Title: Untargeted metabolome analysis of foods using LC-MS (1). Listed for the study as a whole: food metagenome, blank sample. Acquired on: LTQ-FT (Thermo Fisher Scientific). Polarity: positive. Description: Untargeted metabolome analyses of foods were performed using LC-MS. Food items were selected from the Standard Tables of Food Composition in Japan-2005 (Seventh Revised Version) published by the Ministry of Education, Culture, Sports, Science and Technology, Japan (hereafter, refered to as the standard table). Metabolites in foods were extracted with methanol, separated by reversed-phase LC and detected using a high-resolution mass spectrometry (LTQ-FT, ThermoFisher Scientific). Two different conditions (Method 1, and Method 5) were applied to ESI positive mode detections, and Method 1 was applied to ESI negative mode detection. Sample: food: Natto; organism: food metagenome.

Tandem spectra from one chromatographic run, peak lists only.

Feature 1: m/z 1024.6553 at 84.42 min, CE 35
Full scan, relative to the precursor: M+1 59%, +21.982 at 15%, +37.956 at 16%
685.484 (999), 1006.581 (845), 893.554 (209), 988.481 (163), 665.395 (109), 554.344 (83), 536.450 (76), 453.187 (74), 508.082 (72), 667.318 (65), 441.304 (63), 911.661 (62), 796.478 (46), 778.448 (46), 649.291 (44), 980.400 (43), 548.234 (42), 875.704 (42), 395.048 (40), 996.754 (38), 900.754 (37), 762.382 (37), 647.408 (33), 637.460 (29), 931.343 (29), 970.189 (27), 847.727 (25), 961.690 (25)

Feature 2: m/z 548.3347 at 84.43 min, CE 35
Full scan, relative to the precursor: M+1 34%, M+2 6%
337.272 (999), 211.996 (514), 338.402 (500), 530.354 (139), 531.294 (87), 213.077 (37), 503.453 (20), 532.474 (12), 491.027 (11), 502.126 (10), 459.406 (10), 231.068 (10)

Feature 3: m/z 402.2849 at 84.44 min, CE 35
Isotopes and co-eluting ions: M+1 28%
384.234 (999), 366.316 (287), 356.238 (70), 148.007 (56), 130.047 (52), 237.136 (27), 254.315 (18), 385.116 (13), 338.834 (12)

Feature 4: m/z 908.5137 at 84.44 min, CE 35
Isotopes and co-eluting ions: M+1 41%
768.531 (999), 382.372 (960), 401.887 (718), 722.362 (677), 829.731 (505), 850.290 (368), 763.200 (367), 661.490 (363), 797.803 (350), 602.912 (349), 873.476 (343), 810.312 (311), 337.926 (306), 876.548 (303), 613.632 (272), 892.628 (239), 638.433 (208), 618.651 (206), 764.665 (118), 704.454 (105)

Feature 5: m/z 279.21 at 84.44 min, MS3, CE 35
261.299 (999), 243.227 (450), 223.139 (184), 151.138 (142), 149.145 (127), 147.137 (126), 235.090 (121), 183.099 (120), 167.044 (77), 161.040 (74), 155.019 (74), 169.099 (73), 221.165 (73), 209.175 (71), 134.966 (65), 233.292 (64), 95.003 (64), 137.077 (61), 165.041 (55), 179.010 (55), 251.110 (51), 195.182 (49), 111.027 (48), 215.119 (47), 237.213 (46), 196.989 (46), 133.006 (44), 177.112 (43)

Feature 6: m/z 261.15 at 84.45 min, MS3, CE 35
243.280 (999), 147.002 (194), 149.302 (138), 173.129 (86), 131.234 (85), 200.917 (40)

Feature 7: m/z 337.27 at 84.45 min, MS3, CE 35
263.313 (999), 245.256 (555), 120.818 (520), 161.067 (506), 135.121 (378), 108.761 (363), 99.077 (286), 137.068 (277), 147.412 (261), 149.187 (240), 141.001 (230), 277.388 (207), 156.981 (200), 129.990 (197), 189.248 (194), 163.057 (189), 125.154 (170), 139.196 (168), 176.989 (167), 153.014 (155), 133.118 (145), 118.913 (140), 213.278 (124), 217.131 (110), 220.920 (107), 164.853 (102), 107.090 (70), 111.214 (58)

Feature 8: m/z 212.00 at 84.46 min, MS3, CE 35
113.996 (999), 194.287 (55), 202.646 (14), 70.799 (10)

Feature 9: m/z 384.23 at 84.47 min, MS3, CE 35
356.192 (999), 366.286 (653), 338.399 (603), 148.016 (558), 129.962 (470), 219.219 (334), 254.309 (275), 237.281 (220), 303.630 (152), 163.062 (122), 234.619 (103), 149.153 (55), 178.792 (38), 272.019 (36)

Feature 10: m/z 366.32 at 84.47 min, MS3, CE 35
237.170 (999), 130.019 (480), 219.276 (324), 338.311 (189), 348.164 (168), 324.520 (113), 282.491 (45), 163.136 (44), 150.760 (43), 141.218 (39), 177.101 (33), 302.174 (29), 337.683 (27), 135.015 (22), 120.943 (21)

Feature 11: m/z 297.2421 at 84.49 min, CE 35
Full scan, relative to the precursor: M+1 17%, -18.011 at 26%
279.287 (999), 261.224 (157), 243.242 (73), 209.089 (36), 196.969 (26), 165.025 (26), 213.081 (25), 183.033 (25), 223.180 (24), 179.212 (22), 239.271 (17), 195.067 (16), 137.066 (16), 151.099 (15), 227.079 (14), 98.983 (11), 237.136 (11), 123.040 (10)

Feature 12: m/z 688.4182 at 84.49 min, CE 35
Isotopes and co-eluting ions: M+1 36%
670.364 (999), 666.511 (611), 679.097 (607), 650.824 (426), 557.497 (325), 505.575 (316), 669.062 (276), 631.739 (268), 263.107 (173), 671.226 (163), 556.889 (138), 647.713 (133), 527.667 (132), 430.923 (131), 633.582 (118), 245.306 (115), 444.310 (112), 646.465 (109), 652.687 (104), 480.493 (96), 255.104 (88), 279.077 (83), 534.496 (81), 459.240 (70), 311.702 (67), 515.531 (62), 434.233 (62), 545.924 (59)
